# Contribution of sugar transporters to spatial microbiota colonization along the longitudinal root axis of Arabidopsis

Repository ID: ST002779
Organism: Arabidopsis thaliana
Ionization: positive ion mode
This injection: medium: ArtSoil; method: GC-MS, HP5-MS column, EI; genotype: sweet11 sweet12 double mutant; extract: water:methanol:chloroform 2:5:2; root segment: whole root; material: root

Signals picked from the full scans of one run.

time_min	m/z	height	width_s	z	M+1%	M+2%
6.16	203.0	4.3e3	1	-	-	-
6.16	211.0	4.2e3	1	1	18	-
6.16	124.0	3.4e3	1	-	-	-
6.16	162.9	3.0e3	1	1	21	-
6.16	175.9	1.8e3	1	-	-	-
6.16	160.9	1.8e3	1	-	-	-
6.17	164.9	1.6e3	2	-	-	-
6.18	104.0	3.3e3	3	-	-	-
6.18	145.0	2.5e3	3	-	-	-
6.19	187.1	4.3e3	2	1	16	-
6.19	256.0	2.3e3	1	1	17	-
6.20	84.1	5.1e3	2	-	-	-
6.20	113.1	4.7e3	2	-	-	-
6.20	99.1	2.8e3	2	-	-	-
6.20	112.1	2.4e3	2	-	-	-
6.22	100.0	5.5e3	2	-	-	-
6.22	66.9	3.5e3	2	-	-	-
6.22	175.0	2.3e3	2	-	-	-
6.22	192.0	1.2e4	1	-	-	-
6.22	88.0	1.2e4	2	-	-	-
6.22	101.0	4.9e3	2	-	-	-
6.22	193.0	4.7e3	1	1	15	12
6.22	129.0	4.6e3	2	-	-	-
6.22	102.0	4.4e3	1	-	-	-
6.22	115.0	3.9e3	2	-	-	-
6.22	87.0	3.5e3	2	-	-	-
6.22	88.9	2.9e3	2	-	-	-
6.22	203.0	2.4e3	1	-	-	-
6.27	285.0	2.7e3	2	1	27	-
6.28	174.1	8.3e3	1	-	-	-
6.28	221.0	3.8e3	1	1	25	21
6.30	197.1	2.9e3	1	-	-	-
6.30	251.0	2.8e3	1	1	16	-
6.31	129.0	4.7e3	2	-	-	-
6.31	83.0	2.0e3	2	-	-	-
6.32	117.0	1.3e4	2	-	-	-
6.32	132.0	7.1e3	2	-	-	-
6.32	145.0	2.4e3	2	-	-	-
6.32	116.0	1.7e3	2	-	-	-
6.35	105.0	4.6e3	2	-	-	-
6.35	120.0	2.1e3	2	-	-	-
6.37	177.1	1.0e4	1	1	22	16
6.37	205.0	1.0e4	1	1	17	-
6.37	133.0	7.7e3	2	-	-	-
6.37	161.0	4.5e3	1	1	19	14
6.38	281.1	6.5e3	2	1	27	18
6.38	192.9	4.6e3	1	1	24	13
6.38	237.0	4.0e3	1	-	-	-
6.40	146.1	2.8e3	5	-	-	-
6.43	173.1	3.5e3	1	1	22	-
6.45	129.0	2.4e3	3	-	-	-
6.46	117.0	6.2e3	2	-	-	-
6.46	201.1	1.1e4	1	1	16	6
6.46	145.0	6.0e3	2	-	-	-
6.46	160.0	5.6e3	2	1	16	10
6.46	98.1	3.5e3	2	-	-	-
6.46	83.0	3.3e3	2	-	-	-
6.46	144.0	2.8e3	2	-	-	-
6.46	159.0	1.6e3	2	-	-	-
6.50	156.0	1.7e3	2	-	-	-
6.51	154.0	4.5e3	1	1	20	-
6.51	146.1	4.4e3	4	-	-	-
6.52	170.0	6.2e3	1	1	14	7
6.52	120.0	2.3e3	2	-	-	-
6.53	102.0	2.2e3	2	-	-	-
6.53	217.1	5.3e3	2	1	23	14
6.57	117.0	5.9e3	2	-	-	-
6.57	173.1	4.7e3	1	-	-	-
6.57	144.0	1.7e3	2	-	-	-
6.58	154.0	9.1e3	1	-	-	-
6.58	155.0	3.1e3	1	-	-	-
6.61	187.1	4.2e3	3	1	21	-
6.62	145.0	9.3e3	1	-	-	-
6.62	117.0	9.1e3	2	-	-	-
6.62	109.1	3.9e3	2	-	-	-
6.62	67.0	3.5e3	2	-	-	-
6.62	144.0	1.8e3	2	-	-	-
6.63	83.1	1.5e4	1	-	-	-
6.63	70.1	1.0e4	2	-	-	-
6.63	159.1	8.6e3	1	-	-	-
6.63	129.0	7.3e3	1	-	-	-
6.63	143.0	5.7e3	2	-	-	-
6.63	115.0	5.2e3	2	-	-	-
6.63	111.0	3.8e3	2	-	-	-
6.63	160.0	3.6e3	1	-	-	-
6.63	173.1	2.9e3	1	-	-	-
6.63	98.1	2.2e3	2	-	-	-
6.63	170.1	1.6e3	1	-	-	-
6.63	113.1	1.1e4	1	1	14	-
6.63	84.1	9.4e3	2	-	-	-
6.63	99.1	3.6e3	2	-	-	-
6.63	146.1	3.2e3	2	-	-	-
6.63	112.1	3.0e3	2	-	-	-
6.63	95.0	1.6e3	2	-	-	-
6.66	136.0	9.4e3	2	1	12	-
6.67	89.0	3.5e3	2	-	-	-
6.67	151.9	1.9e3	1	-	-	-
6.67	244.0	7.4e3	1	1	20	10
6.67	151.0	4.0e3	1	-	-	-
6.67	83.1	2.2e3	2	-	-	-
6.67	111.0	2.1e3	2	-	-	-
6.68	112.1	3.0e3	2	-	-	-
6.69	71.1	1.1e4	2	-	-	-
6.69	85.1	7.3e3	2	-	-	-
6.69	84.1	3.9e3	2	-	-	-
6.69	101.1	2.7e3	2	-	-	-
6.69	101.8	2.4e3	2	-	-	-
6.69	99.1	1.5e3	3	-	-	-
6.69	190.1	1.1e4	1	-	-	-
6.69	100.0	7.0e3	2	-	-	-
6.69	218.1	6.3e3	1	1	22	11
6.69	191.0	4.1e3	2	-	-	-
6.69	94.0	3.7e3	1	-	-	-
6.69	128.0	3.2e3	2	-	-	-
6.69	113.0	2.5e3	2	-	-	-
6.69	114.0	2.2e3	2	-	-	-
6.70	129.0	1.6e3	4	-	-	-
6.70	204.0	3.5e3	2	1	20	25
6.75	217.0	1.5e3	2	-	-	-
6.77	85.1	3.0e3	3	-	-	-
6.83	183.0	1.7e3	1	-	-	-
6.86	155.0	6.9e3	2	1	20	14
6.86	225.0	6.9e3	1	1	17	14
6.86	240.0	6.1e3	1	1	23	13
6.86	221.0	3.4e3	1	-	-	-
6.86	114.9	1.5e3	3	-	-	-
6.87	332.0	4.1e3	1	1	28	18
6.87	278.1	3.1e3	1	1	30	24
6.87	205.0	3.1e3	1	-	-	-
6.87	103.0	1.0e4	2	-	-	-
6.87	204.1	5.9e3	1	-	-	-
6.87	105.0	4.7e3	2	-	-	-
6.87	176.0	4.3e3	1	-	-	-
6.87	104.0	3.1e3	2	-	-	-
6.87	113.0	2.2e3	2	-	-	-
6.87	65.0	2.1e3	2	-	-	-
6.88	96.1	1.1e4	2	-	-	-
6.88	67.0	8.4e3	2	-	-	-
6.88	138.1	7.0e3	2	-	-	-
6.88	108.0	4.0e3	2	-	-	-
6.88	121.0	2.9e3	2	-	-	-
6.88	109.0	2.6e3	2	-	-	-
6.88	139.1	1.4e4	2	-	-	-
6.88	126.0	1.3e4	2	-	-	-
6.88	82.1	1.3e4	2	-	-	-
6.88	81.0	9.4e3	2	-	-	-
6.88	122.1	9.0e3	2	-	-	-
6.88	95.1	8.9e3	2	-	-	-
6.88	124.1	8.7e3	2	1	14	-
6.88	123.1	6.4e3	1	-	-	-
6.88	141.1	6.3e3	2	-	-	-
6.88	80.0	6.0e3	2	-	-	-
6.88	94.1	5.7e3	2	-	-	-
6.88	68.0	4.3e3	2	-	-	-
6.88	101.0	3.7e3	2	-	-	-
6.88	93.0	3.6e3	2	-	-	-
6.88	112.1	3.5e3	2	-	-	-
6.88	140.1	3.1e3	2	-	-	-
6.88	114.0	2.5e3	2	-	-	-
6.88	111.1	4.3e3	2	-	-	-
6.91	249.0	3.3e3	2	1	29	28
6.91	266.9	1.8e3	2	-	-	-
6.92	325.1	1.3e4	1	1	33	22
6.92	265.0	5.3e3	1	1	27	-
6.92	192.9	3.4e3	2	1	18	14
6.93	129.0	2.7e3	2	-	-	-
6.93	228.0	4.3e3	1	1	20	-
6.94	108.0	4.1e3	2	-	-	-
6.94	121.1	2.7e3	2	-	-	-
6.95	87.0	1.5e4	2	-	-	-
6.95	139.1	1.3e4	2	-	-	-
6.95	126.0	1.3e4	2	-	-	-
6.95	82.1	1.1e4	2	-	-	-
6.95	96.1	1.1e4	2	-	-	-
6.95	124.1	8.8e3	2	1	13	-
6.95	81.1	8.1e3	2	-	-	-
6.95	138.1	6.9e3	2	-	-	-
6.95	67.0	6.9e3	2	-	-	-
6.95	122.1	6.8e3	2	-	-	-
6.95	95.0	6.5e3	2	-	-	-
6.95	123.1	6.5e3	2	-	-	-
6.95	141.1	6.1e3	2	-	-	-
6.95	80.1	5.7e3	2	-	-	-
6.95	94.0	4.9e3	2	-	-	-
6.95	93.0	4.1e3	2	-	-	-
6.95	111.1	3.7e3	2	-	-	-
6.95	105.0	3.3e3	2	-	-	-
6.95	101.0	3.1e3	2	-	-	-
6.95	140.1	2.7e3	2	-	-	-
6.95	65.0	1.8e3	2	-	-	-
6.95	112.1	3.4e3	2	-	-	-
6.96	115.0	3.1e3	4	-	-	-
6.98	182.0	2.5e3	2	-	-	-
6.98	168.0	1.6e3	2	-	-	-
6.98	251.1	1.1e4	2	1	24	-
6.99	113.0	6.7e3	2	-	-	-
6.99	220.0	3.7e3	2	-	-	-
7.00	210.0	9.7e3	2	-	-	-
7.00	171.0	8.3e3	2	1	16	-
7.00	68.1	7.7e3	2	-	-	-
7.00	143.0	5.8e3	2	-	-	-
7.00	212.1	5.6e3	2	1	26	7
7.00	156.0	4.6e3	2	-	-	-
7.00	109.0	4.6e3	2	-	-	-
7.00	114.0	4.2e3	2	-	-	-
7.00	99.0	3.1e3	2	-	-	-
7.00	195.0	2.9e3	2	-	-	-
7.00	161.0	2.2e3	3	-	-	-
7.00	144.0	1.9e3	2	-	-	-
7.00	167.0	1.8e3	2	-	-	-
7.00	196.0	1.6e3	2	-	-	-
7.00	197.0	1.5e3	1	-	-	-
7.00	120.0	2.3e3	2	-	-	-
7.00	116.0	1.5e3	4	-	-	-
7.01	102.0	2.9e3	3	-	-	-
7.01	175.0	2.9e3	2	-	-	-
7.01	190.0	7.9e3	1	-	-	-
7.01	219.0	4.7e3	1	-	-	-
7.02	173.1	4.1e3	2	1	17	-
7.02	145.0	3.9e3	2	-	-	-
7.02	189.0	2.1e3	2	-	-	-
7.02	204.0	2.0e3	2	-	-	-
7.04	125.0	4.6e3	2	-	-	-
7.04	169.0	3.1e3	1	-	-	-
7.04	225.0	4.5e3	1	-	-	-
7.04	205.0	3.0e3	2	-	-	-
7.04	221.0	2.9e3	2	-	-	-
7.04	162.0	1.7e3	2	-	-	-
7.08	150.0	6.3e3	2	-	-	-
7.08	122.0	2.1e3	1	-	-	-
7.08	151.1	1.8e3	2	-	-	-
7.08	91.9	1.9e3	2	-	-	-
7.13	128.0	1.8e3	2	-	-	-
7.13	85.1	8.9e3	2	-	-	-
7.13	151.0	6.4e3	2	-	-	-
7.13	106.0	3.5e3	2	-	-	-
7.13	137.0	2.3e3	2	-	-	-
7.13	188.0	1.3e4	1	-	-	-
7.13	158.0	1.2e4	1	-	-	-
7.13	99.1	9.3e3	2	-	-	-
7.13	113.0	6.8e3	2	-	-	-
7.13	114.0	6.8e3	1	-	-	-
7.13	189.1	6.2e3	1	-	-	-
7.13	143.0	4.9e3	4	-	-	-
7.13	129.0	4.7e3	2	-	-	-
7.15	177.0	4.5e3	2	-	-	-
7.15	248.9	2.1e3	1	1	27	-
7.15	250.9	1.5e3	2	1	28	-
7.16	322.9	1.5e3	1	-	-	-
7.16	81.0	5.5e3	2	-	-	-
7.16	111.0	4.0e3	2	-	-	-
7.17	142.0	1.3e4	2	-	-	-
7.17	113.0	6.5e3	2	-	-	-
7.17	98.0	3.2e3	2	-	-	-
7.17	112.0	2.8e3	2	-	-	-
7.21	101.0	7.6e3	2	-	-	-
7.21	129.0	5.1e3	2	-	-	-
7.21	173.0	4.1e3	2	-	-	-
7.21	160.0	2.5e3	1	-	-	-
7.21	116.0	4.5e3	2	-	-	-
7.22	111.0	2.9e3	2	-	-	-
7.22	82.1	1.6e3	2	-	-	-
7.25	234.1	1.6e3	1	-	-	-
7.26	137.1	2.4e3	2	-	-	-
7.27	129.0	2.4e3	3	-	-	-
7.27	146.1	7.5e3	2	-	-	-
7.27	188.1	6.8e3	1	-	-	-
7.28	170.1	4.6e3	1	-	-	-
7.28	171.0	2.7e3	1	-	-	-
7.28	128.0	1.7e3	2	-	-	-
7.28	189.0	1.7e3	2	-	-	-
7.28	165.0	2.2e3	1	1	21	-
7.28	355.1	1.4e4	2	1	34	25
7.28	267.0	1.1e4	1	1	25	19
7.29	152.0	5.8e3	2	1	18	16
7.29	167.0	2.0e3	2	-	-	-
7.29	221.0	1.8e3	2	-	-	-
7.32	71.1	1.0e4	2	-	-	-
7.32	85.1	7.7e3	2	-	-	-
7.32	99.0	2.2e3	2	-	-	-
7.34	117.0	4.7e3	2	-	-	-
7.34	191.0	3.6e3	2	-	-	-
7.34	233.0	1.6e3	1	-	-	-
7.35	116.0	1.7e3	2	-	-	-
7.37	201.1	4.7e3	1	1	19	-
7.37	160.1	2.2e3	2	-	-	-
7.39	117.0	1.0e4	2	-	-	-
7.39	132.0	4.9e3	2	-	-	-
7.39	129.0	3.7e3	3	-	-	-
7.39	145.0	1.9e3	3	-	-	-
7.39	95.0	1.6e3	2	-	-	-
7.41	152.0	1.5e3	2	-	-	-
7.41	128.0	1.2e4	1	-	-	-
7.42	355.0	6.1e3	1	-	-	-
7.42	267.0	5.8e3	2	1	26	20
7.42	357.0	1.7e3	1	1	24	-
7.42	356.0	2.6e3	1	-	-	-
7.44	188.1	9.8e3	1	-	-	-
7.44	216.1	1.2e4	1	1	24	12
7.44	114.1	4.8e3	1	-	-	-
7.44	231.0	2.4e3	1	1	27	-
7.44	189.0	2.4e3	2	-	-	-
7.45	179.0	2.9e3	3	-	-	-
7.45	102.0	2.1e3	2	-	-	-
7.45	116.0	1.9e3	2	-	-	-
7.46	146.1	4.7e3	2	-	-	-
7.46	136.0	3.8e3	2	1	16	10
7.46	150.0	2.9e3	2	-	-	-
7.46	105.0	2.9e3	2	-	-	-
7.47	106.1	1.0e4	2	-	-	-
7.47	195.1	9.1e3	1	1	19	6
7.47	178.0	5.0e3	1	-	-	-
7.47	82.5	4.3e3	1	-	-	-
7.47	152.0	1.6e3	2	-	-	-
7.47	104.0	2.4e3	2	-	-	-
7.47	100.9	2.1e3	4	-	-	-
7.51	89.0	3.7e3	2	-	-	-
7.51	189.0	3.7e3	2	-	-	-
7.52	172.0	2.0e3	2	-	-	-
7.52	249.0	1.1e4	1	-	-	-
7.52	191.0	6.7e3	2	1	23	-
7.52	251.0	4.4e3	2	1	29	19
7.52	193.0	3.5e3	1	1	21	-
7.52	250.0	3.4e3	1	-	-	-
7.52	205.0	2.8e3	2	-	-	-
7.52	285.0	2.7e3	2	1	18	-
7.52	146.1	6.4e3	1	-	-	-
7.52	188.1	4.3e3	2	-	-	-
7.52	353.1	1.9e3	1	-	-	-
7.52	170.1	3.6e3	2	-	-	-
7.53	187.1	4.3e3	2	-	-	-
7.54	355.0	2.7e3	2	-	-	-
7.55	95.0	1.6e3	2	-	-	-
7.55	97.0	4.0e3	2	-	-	-
7.55	68.0	2.8e3	2	-	-	-
7.55	67.0	2.6e3	2	-	-	-
7.55	83.0	1.7e3	7	-	-	-
7.55	109.0	3.0e3	2	-	-	-
7.55	82.0	2.5e3	2	-	-	-
7.55	124.0	2.0e3	2	-	-	-
7.56	180.9	1.6e3	1	1	20	-
7.56	163.0	1.2e4	2	-	-	-
7.56	133.0	1.2e4	2	-	-	-
7.56	211.0	8.2e3	1	1	14	9
7.56	256.0	7.9e3	1	1	17	9
7.56	98.0	4.2e3	2	-	-	-
7.56	164.9	1.9e3	2	-	-	-
7.57	195.0	4.9e3	2	1	21	19
7.57	164.0	2.6e3	1	-	-	-
7.59	166.0	2.8e3	2	-	-	-
7.60	151.0	2.8e3	2	-	-	-
7.64	241.0	2.5e3	2	1	18	-
7.64	187.0	2.0e3	2	-	-	-
7.67	355.0	1.6e3	2	1	22	15
7.67	266.9	1.5e3	2	-	-	-
7.67	103.0	1.2e4	2	-	-	-
7.68	146.1	7.7e3	2	-	-	-
7.68	86.0	7.2e3	2	-	-	-
7.68	191.1	6.6e3	2	1	22	-
7.68	119.0	5.9e3	2	-	-	-
7.68	104.0	5.3e3	2	-	-	-
7.68	100.0	5.0e3	2	-	-	-
7.68	117.0	4.4e3	2	-	-	-
7.68	177.0	3.7e3	1	-	-	-
7.68	101.0	3.4e3	2	-	-	-
7.68	80.2	3.4e3	3	-	-	-
7.68	116.0	3.3e3	2	-	-	-
7.68	171.0	3.3e3	1	-	-	-
7.68	61.0	2.2e3	2	-	-	-
7.68	162.0	2.1e3	2	-	-	-
7.68	189.0	2.1e3	1	-	-	-
7.68	204.0	1.9e3	1	-	-	-
7.68	176.1	1.5e4	1	-	-	-
7.68	218.1	6.0e3	1	1	21	11
7.68	80.8	2.8e3	2	-	-	-
7.69	253.0	9.5e3	1	1	21	8
7.69	225.0	3.3e3	1	1	25	-
7.69	236.9	2.3e3	2	1	23	21
7.69	227.0	2.5e3	2	1	20	13
7.72	216.1	4.0e3	2	-	-	-
7.72	188.0	3.3e3	1	-	-	-
7.72	231.0	1.9e3	1	-	-	-
7.72	172.0	2.3e3	2	-	-	-
7.73	128.1	2.5e3	2	-	-	-
7.73	113.1	1.2e4	2	1	14	-
7.73	112.1	1.1e4	2	-	-	-
7.73	126.1	8.1e3	2	-	-	-
7.73	83.1	7.0e3	2	-	-	-
7.73	141.1	6.5e3	2	1	18	-
7.73	97.1	4.6e3	2	-	-	-
7.73	140.1	2.9e3	2	-	-	-
7.73	68.0	2.2e3	2	-	-	-
7.73	111.0	1.8e3	2	-	-	-
7.74	82.1	2.4e3	2	-	-	-
7.78	139.0	2.4e3	2	-	-	-
7.79	201.1	2.9e3	1	1	23	14
7.80	85.1	8.7e3	2	-	-	-
7.81	112.1	1.0e4	2	-	-	-
7.81	181.1	6.9e3	2	1	13	-
7.81	82.0	1.8e3	3	-	-	-
